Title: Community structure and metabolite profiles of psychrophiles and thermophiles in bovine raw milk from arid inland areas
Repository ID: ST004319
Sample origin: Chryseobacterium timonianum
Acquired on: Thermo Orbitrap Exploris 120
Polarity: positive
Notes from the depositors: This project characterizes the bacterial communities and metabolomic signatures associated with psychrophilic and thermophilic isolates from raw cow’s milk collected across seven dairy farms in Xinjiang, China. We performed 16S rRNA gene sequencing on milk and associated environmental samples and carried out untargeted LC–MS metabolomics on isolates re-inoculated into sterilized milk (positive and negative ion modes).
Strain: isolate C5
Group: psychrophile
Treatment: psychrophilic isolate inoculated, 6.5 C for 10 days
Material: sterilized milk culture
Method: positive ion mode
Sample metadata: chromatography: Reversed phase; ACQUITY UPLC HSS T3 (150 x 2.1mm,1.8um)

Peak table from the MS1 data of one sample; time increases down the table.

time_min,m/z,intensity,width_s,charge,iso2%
6.55,203.1800,4.4e5,3,1,-
6.55,410.4371,2.0e5,2,-,-
6.55,457.2238,1.8e5,4,-,-
6.55,362.3067,1.6e5,3,-,-
6.55,209.1543,1.5e5,4,-,-
6.55,487.0936,1.2e5,2,-,-
6.55,679.4375,1.1e5,6,-,-
6.55,894.7284,8.5e4,3,-,-
6.56,273.0793,4.3e5,3,2,-
6.56,549.3124,3.3e5,4,1,-
6.56,529.8821,2.7e5,27,2,-
6.56,447.1009,1.9e5,3,-,-
6.56,325.2174,1.8e5,3,-,-
6.56,623.4684,1.7e5,6,-,-
6.56,632.9398,1.5e5,7,-,-
6.56,191.1801,1.2e5,3,-,-
6.56,354.4106,1.2e5,14,-,-
6.56,578.7380,1.1e5,8,3,-
6.56,512.4173,1.1e5,6,-,-
6.56,518.8913,1.0e5,7,-,-
6.56,762.0535,9.3e4,3,-,-
6.56,690.9817,8.9e4,2,-,-
6.56,540.5372,7.6e4,2,-,-
6.56,806.5710,7.4e4,3,-,-
6.56,396.2910,2.7e5,2,-,-
6.56,212.0535,2.0e5,2,-,-
6.56,411.2178,1.8e5,9,-,-
6.56,461.1950,1.4e5,4,-,-
6.56,762.6000,1.3e5,26,-,-
6.56,436.2836,1.1e5,1,-,-
6.56,712.4928,1.1e5,4,-,-
6.56,239.1496,1.1e5,35,-,-
6.56,135.0808,1.0e5,2,-,-
6.56,440.2162,9.9e4,9,-,-
6.56,867.7102,9.2e4,2,-,-
6.56,399.8512,9.1e4,3,-,-
6.56,480.3100,8.5e4,2,-,-
6.56,340.2855,1.6e5,5,-,-
6.56,338.2680,1.6e5,2,-,-
6.56,230.1406,1.2e5,17,-,-
6.56,564.3970,1.1e5,5,-,-
6.56,483.3777,1.1e5,5,-,-
6.56,359.2417,9.7e4,6,-,-
6.56,559.3067,8.3e4,3,-,-
6.57,878.4044,4.5e5,3,1,-
6.57,906.4362,1.5e5,2,-,-
6.57,282.2801,1.2e5,23,-,-
6.57,761.5510,9.0e4,3,-,-
6.57,429.3738,8.2e4,3,-,-
6.57,360.2910,2.0e5,3,-,-
6.57,630.9643,1.3e5,7,-,-
6.58,455.2081,2.5e5,5,-,-
6.58,644.4771,2.0e5,23,-,-
6.58,402.3953,1.8e5,3,-,-
6.58,306.2800,1.5e5,3,-,-
6.58,746.5680,1.1e5,4,-,-
6.58,421.2026,1.1e5,4,-,-
6.58,337.2748,1.1e5,2,-,-
6.58,263.2378,8.8e4,1,-,-
6.58,424.4525,8.3e4,2,-,-
6.58,680.4526,7.9e4,3,-,-
6.58,549.3872,1.3e5,8,-,-
6.58,340.3948,9.9e4,11,-,-
6.58,163.9910,8.9e4,6,-,-
6.58,732.5537,8.9e4,3,-,-
6.58,468.3903,8.7e4,4,-,-
6.59,760.5853,3.1e5,53,-,-
6.59,610.9269,1.5e5,8,-,-
6.59,342.3742,1.4e5,13,-,-
6.59,721.4741,1.3e5,15,-,-
6.59,275.1010,1.3e5,2,-,-
6.59,385.1798,8.9e4,6,-,-
6.59,271.2428,7.3e4,3,-,-
6.60,197.1542,2.1e5,3,-,-
6.60,852.6083,1.6e5,6,-,-
6.60,253.2170,1.0e5,3,-,-
6.60,715.4296,9.5e4,2,-,-
6.60,255.2326,1.6e5,4,-,-
6.60,498.2503,1.5e5,5,-,-
6.60,392.3149,1.3e5,5,-,-
6.60,642.4460,1.2e5,8,-,-
6.60,601.5184,1.0e5,4,-,-
6.60,603.9331,8.1e4,5,-,-
6.60,559.5183,8.0e4,3,-,-
6.60,438.2286,2.1e5,3,-,-
6.60,235.2063,1.9e5,44,-,-
6.60,262.1444,1.6e5,2,-,-
6.60,193.1593,1.6e5,5,-,-
6.60,540.2608,1.4e5,4,-,-
6.60,487.3614,1.1e5,3,-,-
6.60,214.2172,1.0e5,2,-,-
6.60,488.3328,8.5e4,3,-,-
6.60,509.5867,7.5e4,2,-,-
6.61,277.1807,3.5e5,3,-,-
6.61,388.2132,3.0e5,4,-,-
6.61,608.4500,1.9e5,7,2,-
6.61,622.9665,1.9e5,24,-,-
6.61,572.4378,1.4e5,3,-,-
6.61,510.3466,1.4e5,10,-,-
6.61,105.0338,1.3e5,3,-,-
6.61,850.2232,1.2e5,2,-,-
6.61,139.9883,1.1e5,4,-,-
6.61,616.5032,1.1e5,15,-,-
6.61,496.4224,7.3e4,4,-,-
6.61,528.4108,1.6e5,4,-,-
6.61,360.1816,1.6e5,2,-,-
6.61,852.2065,1.1e5,4,-,-
6.61,573.9081,1.1e5,3,-,-
6.61,613.0955,8.9e4,3,-,-
6.62,703.5091,1.2e5,8,-,-
6.62,297.2432,1.0e5,3,-,-
6.62,213.1140,1.0e5,4,-,-
6.62,891.6988,9.4e4,3,-,-
6.62,765.5206,8.8e4,2,-,-
6.62,840.5903,8.7e4,3,-,-
6.62,625.4444,2.1e5,34,2,-
6.62,556.4438,1.0e5,5,-,-
6.62,700.4986,1.0e5,6,-,-
6.62,215.1261,8.3e4,2,-,-
6.63,473.3642,3.8e5,3,1,-
6.63,445.3145,1.3e5,3,-,-
6.63,642.1116,1.2e5,1,-,-
6.63,383.1869,9.5e4,1,-,-
6.63,437.1962,2.0e5,13,-,-
6.63,397.2022,1.4e5,1,-,-
6.63,325.6853,1.3e5,3,-,-
6.63,200.2014,1.3e5,2,-,-
6.63,696.5147,1.1e5,1,-,-
6.64,399.2519,3.3e5,3,-,-
6.64,163.1122,1.7e5,2,-,-
6.64,484.3854,1.6e5,4,-,-
6.64,674.0005,1.2e5,4,-,-
6.64,429.3737,7.3e4,1,-,-
6.64,538.1429,3.0e5,8,-,-
6.64,353.2313,1.5e5,3,-,-
6.64,742.5159,1.2e5,5,-,-
6.64,549.9192,1.1e5,4,-,-
6.64,817.6539,7.9e4,2,-,-
6.65,368.4262,4.1e5,3,1,-
6.65,347.3152,3.4e5,6,-,-
6.65,313.2365,2.4e5,3,-,-
6.65,523.1176,2.0e5,11,-,-
6.65,357.2623,1.9e5,3,-,-
6.65,588.9135,1.8e5,7,-,-
6.65,320.2570,1.3e5,2,-,-
6.65,182.9623,1.1e5,8,-,-
6.65,199.1811,1.1e5,7,-,-
6.65,123.0920,1.0e5,6,-,-
6.65,244.2642,9.2e4,2,-,-
6.65,522.1196,3.0e5,9,-,-
6.65,394.3301,2.4e5,2,-,-
6.65,543.1011,1.8e5,10,-,-
6.65,396.3334,1.5e5,3,-,-
6.65,372.3118,1.3e5,3,-,-
6.65,908.5408,1.2e5,1,-,-
6.65,257.2676,1.1e5,2,-,-
6.65,370.3326,1.0e5,5,-,-
6.65,488.3336,9.9e4,1,-,-
6.65,316.3220,9.1e4,4,-,-
6.66,372.3484,3.3e5,3,-,-
6.66,721.5094,1.9e5,10,-,-
6.66,586.4362,1.8e5,8,-,-
6.66,992.4724,1.6e5,3,-,-
6.66,440.3595,1.5e5,5,-,-
6.66,947.4140,1.2e5,1,-,-
6.66,584.4753,1.2e5,6,-,-
6.66,469.3152,1.1e5,10,-,-
6.66,561.3223,1.0e5,9,-,-
6.66,477.1884,1.0e5,4,-,-
6.66,554.4438,4.5e5,3,-,-
6.66,564.0626,1.5e5,8,-,-
6.66,742.0156,1.5e5,20,-,-
6.66,549.3871,1.0e5,2,-,-
6.66,352.3068,1.0e5,2,-,-
6.66,762.5494,9.1e4,2,-,-
6.67,330.3013,3.1e5,5,-,-
6.67,600.9538,2.5e5,20,-,-
6.67,324.2519,1.4e5,4,-,-
6.67,625.9463,1.3e5,2,-,-
6.67,335.2803,1.1e5,2,-,-
6.67,905.5684,1.0e5,6,-,-
6.67,204.1834,9.2e4,2,-,-
6.67,717.4476,8.5e4,2,-,-
6.67,523.4735,8.2e4,1,-,-
6.67,746.6033,1.0e5,3,-,-
6.68,863.0231,1.5e5,3,-,-
6.68,564.3971,1.3e5,5,-,-
6.68,488.3635,1.1e5,2,-,-
6.68,725.5195,3.4e5,32,-,-
6.68,539.1456,1.8e5,8,-,-
6.68,447.1794,1.6e5,3,-,-
6.68,711.5230,1.2e5,5,-,-
6.68,808.5831,1.2e5,3,-,-
6.68,589.4151,1.2e5,3,-,-
6.68,763.5563,1.1e5,7,-,-
6.69,512.2657,4.0e5,5,1,-
6.69,537.5370,1.3e5,17,-,-
6.69,591.9389,1.2e5,5,-,-
6.69,436.2132,1.2e5,2,-,-
6.69,843.8135,1.1e5,1,-,-
